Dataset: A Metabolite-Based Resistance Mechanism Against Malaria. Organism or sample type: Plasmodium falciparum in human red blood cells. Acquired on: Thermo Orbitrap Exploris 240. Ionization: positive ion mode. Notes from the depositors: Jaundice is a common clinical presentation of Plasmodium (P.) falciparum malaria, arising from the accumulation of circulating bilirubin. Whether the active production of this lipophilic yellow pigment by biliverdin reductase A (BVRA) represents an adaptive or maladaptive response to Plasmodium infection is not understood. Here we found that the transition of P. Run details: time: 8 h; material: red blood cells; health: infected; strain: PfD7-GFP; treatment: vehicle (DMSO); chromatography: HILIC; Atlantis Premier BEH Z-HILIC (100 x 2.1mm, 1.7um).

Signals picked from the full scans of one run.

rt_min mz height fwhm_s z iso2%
13.08 176.116 1.4e6 6 1 -
13.10 349.230 8.3e5 6 1 -
13.11 841.334 6.2e5 7 - -
13.13 176.122 3.5e6 4 1 -
13.17 74.096 9.7e6 5 - -
13.22 74.096 1.0e7 4 - -
13.27 431.072 6.7e5 6 1 -
13.28 74.096 1.0e7 6 - -
13.28 336.047 1.9e6 24 - -
13.36 84.081 1.1e6 8 1 -
13.40 147.113 1.2e7 6 1 -
13.40 153.133 1.9e6 6 - -
13.40 213.098 1.6e6 5 1 -
13.40 130.086 1.3e6 7 1 -
13.42 184.073 4.2e6 41 1 -
13.48 74.096 9.6e6 4 - -
13.53 74.096 9.8e6 9 - -
13.61 489.114 8.4e5 7 1 -
13.65 75.100 7.5e5 86 - -
13.68 133.097 3.1e6 4 - -
13.70 116.070 1.7e6 4 - -
13.71 351.205 8.2e5 6 1 -
13.73 133.097 1.8e7 4 1 1
13.73 116.070 4.7e6 4 1 -
13.73 146.165 3.2e6 3 1 -
13.73 115.086 2.0e6 4 1 -
13.76 133.097 2.5e7 5 1 -
13.76 116.070 6.1e6 6 1 -
13.76 146.165 4.0e6 5 1 -
13.76 115.086 2.6e6 5 1 -
13.76 70.065 1.1e6 7 - -
13.76 225.126 8.8e5 6 1 -
13.76 357.216 6.3e5 5 1 -
13.88 74.096 8.0e6 4 - -
13.93 74.096 9.3e6 23 - -
14.02 447.067 9.6e5 7 1 -
14.27 74.096 8.9e6 6 - -
14.42 665.099 1.5e6 11 1 5
14.51 309.165 1.4e6 10 1 -
14.58 72.081 4.3e6 8 1 -
14.58 89.107 2.6e6 7 1 -
14.71 74.096 8.5e6 5 - -
14.79 427.094 8.3e5 7 1 10
14.79 841.723 6.8e5 8 - -
15.31 584.088 6.5e5 9 1 -
15.34 74.096 6.1e6 22 - -
15.62 840.666 6.5e5 16 - -
15.64 321.700 7.9e5 8 2 -
15.71 796.263 7.0e5 8 - -
15.76 844.440 6.2e5 18 - -
15.77 890.353 6.0e5 15 - -
15.77 896.701 5.8e5 4 - -
15.79 794.788 5.8e5 6 - -
15.80 890.588 4.8e6 60 - -
15.80 891.000 2.7e6 69 - -
15.80 843.667 1.0e6 21 - -
15.80 799.527 7.0e5 19 - -
15.82 613.158 2.2e7 10 1 7
15.82 890.411 1.0e6 18 1 13
15.82 68.129 9.8e5 9 - -
15.82 252.163 6.7e5 8 2 -
15.83 890.647 6.3e6 61 1 -
15.83 841.111 4.8e6 73 2 -
15.83 890.470 2.1e6 20 - -
15.83 891.118 1.6e6 28 - -
15.83 843.444 7.9e5 8 - -
15.83 840.722 6.1e5 9 - -
15.85 841.223 6.9e6 74 - -
15.85 890.823 5.8e6 112 - -
15.85 890.941 4.4e6 65 - -
15.85 840.388 1.4e6 6 - -
15.85 843.722 1.0e6 18 - -
15.85 840.611 8.8e5 4 - -
15.85 635.140 8.5e5 14 1 -
15.85 889.823 8.5e5 7 - -
15.87 841.389 7.5e6 78 - -
15.87 890.764 6.7e6 64 - -
15.87 890.706 6.6e6 67 1 -
15.87 841.500 5.0e6 112 - -
15.87 890.882 4.9e6 67 - -
15.87 841.056 2.4e6 69 2 -
15.87 340.080 5.8e5 10 - -
15.88 757.251 2.4e6 65 - -
15.88 757.402 1.8e6 21 - -
15.88 841.000 1.5e6 64 - -
15.88 799.370 9.3e5 42 1 -
15.88 840.333 9.3e5 12 - -
15.90 841.334 8.0e6 125 - -
15.90 890.529 3.4e6 34 - -
15.90 891.059 2.2e6 61 - -
15.90 841.667 1.9e6 110 1 -
15.90 794.683 5.9e5 10 - -
15.91 841.445 6.3e6 126 - -
15.91 796.790 1.1e6 53 - -
15.91 838.887 6.7e5 23 - -
15.93 799.211 8.2e5 92 - -
15.93 796.368 6.1e5 9 - -
15.94 797.054 5.7e6 64 - -
15.94 797.211 4.6e6 111 - -
15.96 841.167 5.6e6 112 - -
15.96 799.158 6.2e5 20 - -
15.97 891.177 9.7e5 34 - -
15.97 840.555 6.7e5 34 - -
16.07 891.236 7.0e5 14 - -
16.07 721.192 6.2e5 18 - -
16.10 799.105 7.0e5 5 - -
16.10 796.105 5.9e5 18 - -
16.13 356.075 1.1e6 9 - -
16.14 843.443 5.9e5 16 - -
16.16 796.264 6.4e5 9 - -
16.22 799.051 7.5e5 6 - -
16.22 759.402 7.2e5 45 - -
16.23 757.452 1.7e6 44 - -
16.23 840.444 8.5e5 17 - -
16.23 840.389 7.6e5 10 - -
16.30 721.383 7.5e5 8 - -
16.33 797.159 5.6e6 65 - -
16.34 757.301 2.5e6 56 - -
16.34 757.201 2.3e6 57 - -
16.34 757.502 1.6e6 21 - -
16.34 757.051 1.2e6 4 2 -
16.34 843.555 7.4e5 8 - -
16.34 721.240 7.1e5 15 - -
16.34 844.385 6.6e5 10 - -
16.34 794.840 5.6e5 6 - -
16.36 797.422 1.6e6 70 - -
16.36 796.316 6.3e5 7 - -
16.37 796.896 2.7e6 72 - -
16.37 794.789 5.9e5 21 - -
16.39 889.705 5.8e5 7 - -
16.40 846.830 6.4e5 48 - -
16.42 797.475 1.0e6 20 - -
16.44 797.264 3.8e6 129 - -
16.45 797.106 5.9e6 129 - -
16.45 797.317 2.8e6 59 - -
16.47 759.351 6.7e5 11 - -
16.47 889.999 6.1e5 22 - -
16.48 797.001 5.7e6 65 - -
16.48 797.370 2.4e6 55 - -
16.48 757.101 1.5e6 38 - -
16.48 841.779 8.8e5 42 - -
16.48 840.499 7.4e5 54 - -
16.48 796.421 6.0e5 4 - -
16.50 757.351 2.6e6 56 - -
16.50 757.151 1.8e6 65 - -
16.50 721.287 7.4e5 14 - -
16.50 797.528 6.5e5 17 - -
16.50 721.144 5.9e5 8 - -
16.51 837.997 5.7e5 11 - -
16.53 841.278 7.8e6 116 - -
16.53 840.666 7.1e5 6 - -
16.55 844.607 6.4e5 10 - -
16.58 796.948 4.1e6 123 - -
16.58 799.317 9.7e5 8 - -
16.58 799.264 9.7e5 6 - -
16.58 842.222 6.4e5 5 - -
16.61 889.881 5.8e5 31 - -
16.65 843.998 7.1e5 16 - -
16.65 893.351 6.6e5 17 - -
16.67 842.499 1.6e6 16 - -
16.67 798.526 8.1e5 23 - -
16.68 892.116 1.4e6 14 - -
16.68 840.276 8.3e5 4 - -
16.68 759.451 6.2e5 11 - -
16.68 799.578 5.8e5 12 1 -
16.70 798.262 1.9e6 11 - -
16.70 798.157 1.4e6 16 - -
16.70 842.777 1.3e6 7 1 -
16.70 798.105 1.2e6 13 - -
16.70 892.351 1.0e6 11 - -
16.70 892.175 9.4e5 17 1 -
16.70 799.474 7.8e5 37 1 -
16.70 758.350 7.3e5 10 - -
16.70 721.335 7.3e5 6 1 -
16.71 842.443 2.1e6 11 - -
16.71 891.998 1.6e6 9 - -
16.71 798.420 1.2e6 11 - -
16.71 891.939 1.1e6 12 - -
16.71 892.293 8.7e5 6 1 -
16.71 758.400 6.8e5 11 - -
16.71 842.943 6.8e5 9 1 57
16.71 798.052 6.4e5 10 - -
16.73 151.035 1.2e7 8 1 14
16.73 265.015 2.1e6 10 1 28
16.73 842.554 1.9e6 18 - -
16.73 842.665 1.7e6 16 - -
16.73 842.832 9.8e5 18 1 -
16.73 842.276 9.7e5 8 3 -
16.73 893.410 7.0e5 6 1 -
16.75 152.036 1.4e6 12 - -
16.75 842.387 1.3e6 18 3 -
16.75 892.056 1.2e6 19 - -
16.75 798.579 8.8e5 4 - -
16.75 843.886 8.0e5 11 - -
16.75 798.473 7.2e5 17 - -
16.75 758.550 6.6e5 7 - -
16.75 845.107 6.4e5 10 - -
16.75 842.221 6.1e5 19 - -
16.75 842.166 5.7e5 11 - -
16.76 110.008 1.7e6 12 - -
